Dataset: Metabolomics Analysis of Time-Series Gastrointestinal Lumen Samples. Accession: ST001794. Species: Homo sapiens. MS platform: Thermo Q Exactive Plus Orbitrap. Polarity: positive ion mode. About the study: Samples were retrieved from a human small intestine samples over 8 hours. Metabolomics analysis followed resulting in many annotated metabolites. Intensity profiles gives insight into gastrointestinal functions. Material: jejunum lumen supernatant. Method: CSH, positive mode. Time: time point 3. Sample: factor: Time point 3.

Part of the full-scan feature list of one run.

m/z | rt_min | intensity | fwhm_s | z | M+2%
547.1587 | 2.71 | 1.5e5 | 2 | - | -
672.5280 | 2.72 | 1.5e5 | 3 | - | -
214.1164 | 2.73 | 1.2e5 | 7 | - | -
407.1714 | 2.73 | 1.1e5 | 2 | - | -
411.1834 | 2.74 | 7.0e5 | 4 | 1 | -
518.3235 | 2.74 | 5.1e5 | 3 | 1 | -
546.3554 | 2.74 | 4.9e5 | 3 | 1 | -
675.4363 | 2.74 | 4.5e5 | 3 | 1 | -
669.4194 | 2.74 | 3.9e5 | 3 | 1 | -
560.3709 | 2.74 | 2.8e5 | 3 | - | -
544.3402 | 2.74 | 2.4e5 | 3 | - | -
485.1879 | 2.74 | 2.2e5 | 4 | 1 | -
327.2307 | 2.74 | 2.0e5 | 3 | - | -
497.3448 | 2.74 | 1.9e5 | 4 | - | -
536.4094 | 2.74 | 1.6e5 | 3 | - | -
542.3239 | 2.74 | 1.5e5 | 2 | - | -
196.1789 | 2.74 | 1.5e5 | 55 | - | -
558.3918 | 2.74 | 1.5e5 | 2 | 1 | -
305.2487 | 2.74 | 1.4e5 | 3 | - | -
198.1947 | 2.74 | 1.3e5 | 28 | - | -
427.1559 | 2.74 | 1.2e5 | 4 | - | -
418.3330 | 2.74 | 1.0e5 | 2 | - | -
343.1956 | 2.74 | 7.1e5 | 4 | 1 | -
653.4544 | 2.74 | 6.8e5 | 2 | 1 | -
379.2840 | 2.74 | 4.2e5 | 3 | - | -
365.1865 | 2.74 | 3.0e5 | 3 | - | -
140.0687 | 2.74 | 2.5e5 | 4 | - | -
647.4371 | 2.74 | 2.1e5 | 3 | 1 | -
628.5020 | 2.74 | 1.8e5 | 3 | - | -
737.4066 | 2.74 | 1.7e5 | 4 | 1 | -
286.2751 | 2.74 | 1.1e5 | 3 | - | -
210.1109 | 2.74 | 1.1e5 | 3 | - | -
298.2752 | 2.74 | 1.0e5 | 5 | - | -
139.1235 | 2.75 | 5.2e5 | 8 | - | -
401.1546 | 2.75 | 1.2e5 | 4 | 1 | -
361.1685 | 2.75 | 1.1e5 | 4 | - | -
400.3800 | 2.75 | 1.1e5 | 3 | - | -
214.0679 | 2.75 | 1.0e5 | 3 | - | -
322.2752 | 2.76 | 7.7e5 | 3 | 1 | -
259.1485 | 2.76 | 6.2e5 | 91 | - | -
